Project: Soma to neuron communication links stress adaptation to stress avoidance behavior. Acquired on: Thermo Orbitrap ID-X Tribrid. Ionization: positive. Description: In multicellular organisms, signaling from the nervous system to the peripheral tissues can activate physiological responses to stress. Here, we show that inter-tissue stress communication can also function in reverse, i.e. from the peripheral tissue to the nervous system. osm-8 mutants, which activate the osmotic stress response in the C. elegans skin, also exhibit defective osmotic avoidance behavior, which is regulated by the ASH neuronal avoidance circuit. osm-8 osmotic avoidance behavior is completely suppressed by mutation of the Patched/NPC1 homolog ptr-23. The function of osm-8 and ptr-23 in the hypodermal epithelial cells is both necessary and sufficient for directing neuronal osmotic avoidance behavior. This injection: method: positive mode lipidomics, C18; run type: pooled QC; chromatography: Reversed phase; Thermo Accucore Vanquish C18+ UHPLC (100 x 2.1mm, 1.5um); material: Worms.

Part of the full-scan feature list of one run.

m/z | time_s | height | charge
512.416 | 195 | 3.3e5 | -
522.329 | 195 | 2.3e5 | -
633.383 | 195 | 2.1e5 | -
901.418 | 195 | 1.8e5 | -
744.444 | 195 | 1.8e5 | 1
870.513 | 195 | 1.6e5 | -
1057.791 | 197 | 1.3e6 | 1
1050.747 | 197 | 9.8e5 | 1
587.452 | 197 | 5.3e5 | 1
550.375 | 197 | 3.1e5 | -
580.408 | 197 | 2.7e5 | -
527.386 | 197 | 2.5e5 | -
360.362 | 197 | 2.3e5 | -
567.355 | 197 | 2.1e5 | -
696.423 | 197 | 2.0e5 | -
758.460 | 199 | 3.1e5 | 1
734.459 | 199 | 2.5e5 | -
316.321 | 199 | 1.8e5 | -
414.358 | 200 | 1.6e6 | 1
658.408 | 200 | 5.5e5 | 1
708.444 | 200 | 4.4e5 | 1
648.387 | 200 | 4.1e5 | 1
377.326 | 200 | 3.3e5 | 1
468.389 | 200 | 3.2e5 | -
428.373 | 200 | 1.8e5 | -
393.755 | 200 | 1.6e5 | -
786.503 | 202 | 7.2e5 | 1
624.387 | 202 | 5.7e5 | 1
286.274 | 202 | 2.1e5 | -
770.460 | 202 | 1.7e5 | -
633.397 | 202 | 1.6e5 | -
350.326 | 203 | 3.3e5 | -
688.418 | 203 | 2.7e5 | 1
502.290 | 205 | 4.4e5 | -
424.363 | 205 | 3.7e5 | -
289.274 | 205 | 3.6e5 | -
508.339 | 205 | 3.0e5 | -
714.434 | 205 | 2.4e5 | -
642.374 | 205 | 2.3e5 | -
378.358 | 205 | 1.8e5 | -
588.043 | 205 | 1.8e5 | -
702.434 | 206 | 6.0e5 | 1
486.346 | 206 | 3.6e5 | -
393.336 | 206 | 3.0e5 | -
330.191 | 206 | 1.8e5 | -
718.466 | 206 | 1.7e5 | -
357.300 | 208 | 1.7e6 | 1
439.303 | 208 | 1.6e6 | 1
378.212 | 208 | 1.2e6 | 1
462.379 | 208 | 1.2e6 | 1
678.434 | 208 | 4.7e5 | -
475.374 | 208 | 2.6e5 | -
310.274 | 208 | 2.6e5 | -
410.363 | 208 | 2.4e5 | -
367.284 | 208 | 2.2e5 | -
265.252 | 208 | 2.2e5 | -
323.294 | 208 | 2.1e5 | -
380.337 | 208 | 1.9e5 | -
416.373 | 208 | 1.8e5 | -
363.310 | 208 | 1.6e5 | -
592.360 | 208 | 1.6e5 | -
417.321 | 209 | 1.7e6 | 1
617.356 | 209 | 1.5e6 | 1
506.324 | 209 | 1.1e6 | -
434.347 | 209 | 7.2e5 | 1
716.449 | 209 | 7.1e5 | 1
333.300 | 209 | 5.6e5 | 1
425.775 | 209 | 4.4e5 | -
324.290 | 209 | 4.0e5 | -
900.523 | 209 | 3.4e5 | -
934.528 | 209 | 2.7e5 | 1
620.357 | 209 | 2.3e5 | -
492.280 | 209 | 2.0e5 | -
739.971 | 209 | 2.0e5 | 2
816.481 | 209 | 1.9e5 | -
460.363 | 209 | 1.9e5 | -
772.454 | 209 | 1.7e5 | -
563.347 | 209 | 1.5e5 | -
548.371 | 211 | 1.3e6 | 1
655.398 | 211 | 5.8e5 | 2
884.528 | 211 | 4.6e5 | -
746.979 | 211 | 3.7e5 | 2
710.439 | 211 | 3.4e5 | 1
918.533 | 211 | 2.6e5 | -
888.524 | 211 | 2.5e5 | 1
650.440 | 211 | 2.4e5 | -
269.099 | 211 | 2.3e5 | -
848.508 | 211 | 2.1e5 | -
924.521 | 211 | 2.1e5 | -
926.538 | 211 | 2.0e5 | -
702.536 | 211 | 1.9e5 | -
1323.805 | 211 | 1.6e5 | 1
398.363 | 211 | 1.6e5 | -
554.704 | 211 | 1.6e5 | -
672.423 | 212 | 1.4e6 | 1
589.327 | 212 | 1.2e6 | 1
618.378 | 212 | 6.6e5 | 1
439.389 | 212 | 4.7e5 | -
337.274 | 212 | 3.7e5 | -
415.320 | 212 | 3.5e5 | -
397.310 | 212 | 2.6e5 | -
908.528 | 212 | 2.2e5 | -
881.560 | 212 | 2.0e5 | 2
844.496 | 212 | 1.8e5 | -
574.316 | 212 | 1.5e5 | -
352.321 | 214 | 7.0e5 | -
796.987 | 214 | 5.1e5 | 2
666.434 | 214 | 2.7e5 | -
658.510 | 214 | 2.5e5 | -
786.470 | 214 | 2.3e5 | -
531.661 | 214 | 2.1e5 | 3
335.294 | 214 | 1.8e5 | -
824.507 | 214 | 1.7e5 | -
588.377 | 214 | 1.7e5 | -
397.331 | 214 | 1.6e5 | -
662.403 | 215 | 1.6e6 | 1
646.408 | 215 | 1.5e6 | 1
648.424 | 215 | 1.5e6 | 1
650.403 | 215 | 9.4e5 | 1
664.419 | 215 | 7.5e5 | 1
614.484 | 215 | 4.7e5 | 1
722.460 | 215 | 3.8e5 | -
746.460 | 215 | 2.7e5 | -
446.347 | 215 | 2.5e5 | -
831.553 | 215 | 2.3e5 | 2
1423.821 | 215 | 2.0e5 | -
910.543 | 215 | 2.0e5 | 1
311.258 | 215 | 1.8e5 | -
314.269 | 215 | 1.6e5 | -
354.337 | 215 | 1.6e5 | -
379.321 | 215 | 1.5e5 | -
608.392 | 217 | 6.5e5 | 1
894.548 | 217 | 5.2e5 | 1
712.414 | 217 | 4.6e5 | 2
885.531 | 217 | 2.7e5 | -
381.336 | 217 | 2.5e5 | -
528.462 | 217 | 2.5e5 | -
878.554 | 217 | 2.2e5 | -
407.352 | 217 | 1.9e5 | -
810.492 | 217 | 1.7e5 | -
788.471 | 217 | 1.6e5 | -
466.425 | 217 | 1.5e5 | -
540.029 | 218 | 1.2e6 | 3
447.310 | 218 | 1.2e6 | 1
604.361 | 218 | 6.5e5 | -
892.532 | 218 | 6.1e5 | -
570.457 | 218 | 6.0e5 | 1
674.439 | 218 | 4.4e5 | 1
748.475 | 218 | 3.3e5 | -
490.290 | 218 | 2.4e5 | -
872.529 | 218 | 2.4e5 | -
728.450 | 218 | 2.3e5 | -
465.313 | 218 | 2.2e5 | -
337.310 | 218 | 2.1e5 | -
456.405 | 218 | 1.8e5 | -
630.376 | 218 | 1.5e5 | -
483.647 | 220 | 1.4e6 | 3
690.434 | 220 | 1.3e6 | 1
868.533 | 220 | 9.5e5 | 1
844.540 | 220 | 8.3e5 | 2
874.522 | 220 | 8.0e5 | 1
526.431 | 220 | 6.3e5 | 1
619.746 | 220 | 4.2e5 | 3
724.455 | 220 | 3.6e5 | -
854.518 | 220 | 2.7e5 | -
828.502 | 220 | 2.3e5 | -
426.394 | 220 | 2.2e5 | -
932.548 | 220 | 2.0e5 | -
890.540 | 220 | 2.0e5 | -
465.061 | 220 | 1.7e5 | -
860.528 | 220 | 1.7e5 | -
902.539 | 221 | 7.6e5 | 1
890.516 | 221 | 7.2e5 | 1
886.544 | 221 | 6.1e5 | 1
929.115 | 221 | 3.8e5 | 2
812.507 | 221 | 3.7e5 | 1
636.425 | 221 | 2.4e5 | -
859.553 | 221 | 2.3e5 | -
846.512 | 221 | 1.8e5 | -
706.428 | 221 | 1.8e5 | -
405.524 | 221 | 1.7e5 | -
325.310 | 221 | 1.6e5 | -
251.237 | 223 | 8.8e5 | 1
351.289 | 223 | 7.6e5 | 1
482.405 | 223 | 7.4e5 | -
850.523 | 223 | 6.0e5 | 1
842.517 | 223 | 3.1e5 | 1
772.475 | 223 | 2.5e5 | -
708.421 | 223 | 2.4e5 | -
754.420 | 223 | 2.0e5 | -
948.544 | 223 | 2.0e5 | 1
898.544 | 223 | 2.0e5 | 1
784.475 | 223 | 2.0e5 | -
744.480 | 223 | 1.9e5 | -
1043.116 | 223 | 1.7e5 | -
856.511 | 223 | 1.6e5 | -
802.486 | 223 | 1.6e5 | -
833.537 | 223 | 1.6e5 | -
487.361 | 223 | 1.5e5 | -
459.331 | 224 | 1.8e6 | 1
738.426 | 224 | 1.6e6 | 1
481.313 | 224 | 1.6e6 | -
381.300 | 224 | 1.6e6 | 1
659.287 | 224 | 1.5e6 | 1
695.358 | 224 | 1.4e6 | 1
622.409 | 224 | 6.0e5 | 1
517.384 | 224 | 6.0e5 | -
312.290 | 224 | 6.0e5 | -
710.394 | 224 | 4.5e5 | -
399.310 | 224 | 4.0e5 | -
502.374 | 224 | 3.9e5 | -
904.554 | 224 | 3.7e5 | 1
546.436 | 224 | 3.0e5 | -
756.481 | 224 | 2.7e5 | -
438.394 | 224 | 2.3e5 | -
368.316 | 224 | 1.9e5 | -
914.539 | 224 | 1.8e5 | -
786.491 | 224 | 1.6e5 | -
736.475 | 226 | 5.0e5 | 1
396.347 | 226 | 4.2e5 | -
353.305 | 226 | 2.4e5 | -
882.062 | 226 | 2.3e5 | -
901.526 | 226 | 1.6e5 | -
421.367 | 226 | 1.5e5 | -
1448.925 | 227 | 1.3e6 | 1
558.353 | 227 | 1.3e6 | -
315.253 | 227 | 9.6e5 | -
492.368 | 227 | 9.5e5 | 1
321.242 | 227 | 9.4e5 | -
283.263 | 227 | 9.1e5 | -
320.258 | 227 | 6.4e5 | -
638.402 | 227 | 6.2e5 | -
698.439 | 227 | 5.2e5 | 1
469.292 | 227 | 4.6e5 | -
866.517 | 227 | 4.4e5 | 1
722.460 | 227 | 3.9e5 | -
265.252 | 227 | 3.3e5 | -
505.364 | 227 | 3.0e5 | -
588.377 | 227 | 2.6e5 | -
592.360 | 227 | 2.5e5 | -
363.238 | 227 | 2.2e5 | -
293.284 | 227 | 1.7e5 | -
750.471 | 227 | 1.5e5 | -
338.342 | 229 | 6.6e5 | -
427.264 | 229 | 4.8e5 | 3
356.352 | 229 | 3.0e5 | -
896.563 | 229 | 2.0e5 | -
716.551 | 229 | 2.0e5 | -
800.485 | 229 | 1.9e5 | -
827.526 | 229 | 1.9e5 | -
656.390 | 229 | 1.9e5 | -
269.139 | 229 | 1.5e5 | -
412.378 | 229 | 1.5e5 | -
428.373 | 231 | 1.6e6 | 1
415.321 | 231 | 6.8e5 | -
688.455 | 231 | 6.5e5 | 1
818.497 | 231 | 4.5e5 | 1
644.392 | 231 | 4.0e5 | -
916.554 | 231 | 3.1e5 | 1
732.481 | 231 | 1.8e5 | -
856.533 | 232 | 6.7e5 | -
712.455 | 232 | 6.4e5 | 1
407.255 | 232 | 5.7e5 | -
704.450 | 232 | 4.3e5 | 1
354.337 | 232 | 4.3e5 | -
730.465 | 232 | 4.0e5 | 1
893.536 | 232 | 3.2e5 | -
577.361 | 232 | 3.0e5 | -
672.525 | 232 | 3.0e5 | -
692.449 | 232 | 2.9e5 | -
881.559 | 232 | 2.7e5 | -
470.324 | 232 | 2.6e5 | -
650.439 | 232 | 2.5e5 | 1
594.376 | 232 | 2.3e5 | -
706.466 | 232 | 1.9e5 | -
682.770 | 232 | 1.9e5 | -
1023.150 | 232 | 1.8e5 | 2
788.507 | 232 | 1.8e5 | -
484.436 | 232 | 1.7e5 | -
694.429 | 232 | 1.7e5 | -
874.545 | 232 | 1.6e5 | -
838.523 | 234 | 5.0e5 | 1
796.987 | 234 | 4.2e5 | 2
938.577 | 234 | 4.0e5 | 2
661.427 | 234 | 3.7e5 | -
299.258 | 234 | 3.1e5 | -
826.523 | 234 | 3.1e5 | -
454.389 | 234 | 3.0e5 | -
794.497 | 234 | 2.7e5 | 1
626.053 | 234 | 2.6e5 | 3
816.501 | 234 | 1.8e5 | -
1069.681 | 235 | 5.3e5 | -
628.499 | 235 | 4.3e5 | -
535.344 | 235 | 4.1e5 | 2
888.562 | 235 | 3.4e5 | 2
444.405 | 235 | 3.1e5 | -
256.263 | 235 | 2.7e5 | -
900.559 | 235 | 2.5e5 | 1
800.507 | 235 | 2.2e5 | -
522.318 | 235 | 2.1e5 | -
569.671 | 235 | 1.8e5 | 3
423.383 | 235 | 1.7e5 | -
592.715 | 235 | 1.6e5 | 3
664.456 | 235 | 1.6e5 | -
828.539 | 237 | 5.4e5 | 1
584.473 | 237 | 5.4e5 | 1
854.003 | 237 | 5.2e5 | 2
876.539 | 237 | 4.5e5 | 1
858.549 | 237 | 3.4e5 | -
803.995 | 237 | 3.4e5 | 2
676.418 | 238 | 7.0e5 | 1
986.132 | 238 | 5.4e5 | 2
657.757 | 238 | 5.2e5 | 3
714.139 | 238 | 3.1e5 | 3
536.107 | 238 | 2.7e5 | -
832.512 | 238 | 2.4e5 | 1
371.101 | 238 | 2.2e5 | -
1071.207 | 238 | 2.1e5 | -
554.176 | 238 | 2.0e5 | -
790.522 | 238 | 1.5e5 | -
678.435 | 240 | 4.2e5 | 1
326.305 | 240 | 3.8e5 | -
632.392 | 240 | 3.2e5 | 1
592.397 | 240 | 3.2e5 | -
512.467 | 240 | 2.7e5 | -
762.491 | 240 | 1.9e5 | -
882.548 | 240 | 1.8e5 | -
427.303 | 240 | 1.7e5 | -
764.486 | 240 | 1.6e5 | -
660.423 | 241 | 8.8e5 | -
540.447 | 241 | 6.0e5 | 1
622.408 | 241 | 4.2e5 | 1
832.534 | 241 | 3.4e5 | -
715.474 | 241 | 2.5e5 | -
776.507 | 241 | 1.8e5 | -
782.497 | 241 | 1.7e5 | -
550.387 | 243 | 1.4e6 | 1
854.554 | 243 | 7.6e5 | -
452.313 | 243 | 5.5e5 | -
353.341 | 243 | 4.4e5 | -
878.554 | 243 | 3.0e5 | 1
568.361 | 243 | 2.8e5 | -
816.539 | 243 | 2.7e5 | -
857.537 | 243 | 2.7e5 | -
852.538 | 244 | 1.2e6 | 1
726.470 | 244 | 1.2e6 | 1
870.549 | 244 | 1.1e6 | -
496.421 | 244 | 5.8e5 | -
872.563 | 244 | 5.2e5 | 1
347.294 | 244 | 3.2e5 | -
820.512 | 244 | 3.1e5 | -
566.345 | 244 | 1.9e5 | -
559.395 | 246 | 1.6e6 | 1
448.363 | 246 | 1.5e6 | 1
951.129 | 246 | 1.3e6 | 2
453.318 | 246 | 1.1e6 | 1
331.206 | 246 | 9.9e5 | -
413.326 | 246 | 9.7e5 | 1
501.342 | 246 | 8.9e5 | -
588.447 | 246 | 8.7e5 | 1
634.422 | 246 | 7.3e5 | 3
441.321 | 246 | 6.2e5 | -
431.337 | 246 | 6.1e5 | -
1069.681 | 246 | 5.8e5 | 1
814.523 | 246 | 5.4e5 | 1
535.344 | 246 | 4.8e5 | 2
476.394 | 246 | 3.7e5 | -
434.032 | 246 | 3.6e5 | -
384.347 | 246 | 3.6e5 | -
381.300 | 246 | 3.3e5 | -
476.068 | 246 | 3.2e5 | 2
544.384 | 246 | 2.9e5 | -
770.496 | 246 | 2.5e5 | -
560.415 | 246 | 2.4e5 | -
440.410 | 246 | 2.2e5 | -
578.039 | 247 | 1.2e6 | 3
676.454 | 247 | 9.1e5 | 1
504.306 | 247 | 4.4e5 | -
855.557 | 247 | 4.2e5 | -
433.781 | 247 | 3.3e5 | -
476.320 | 247 | 2.9e5 | -
253.144 | 247 | 1.6e5 | -
700.455 | 249 | 1.5e6 | 1
452.394 | 249 | 5.9e5 | 1
1133.721 | 249 | 5.6e5 | 1
728.486 | 249 | 4.8e5 | 1
830.518 | 249 | 4.5e5 | 1
454.400 | 249 | 2.5e5 | -
658.408 | 249 | 1.7e5 | -
580.360 | 249 | 1.7e5 | -
840.517 | 250 | 1.6e6 | 1
900.534 | 250 | 1.1e6 | 1
842.531 | 250 | 5.9e5 | 1
508.339 | 250 | 5.2e5 | -
450.771 | 250 | 5.0e5 | 2
567.364 | 250 | 4.4e5 | 2
738.470 | 250 | 2.3e5 | -
509.344 | 252 | 4.6e5 | -
1080.668 | 252 | 3.1e5 | -
750.491 | 252 | 2.9e5 | -
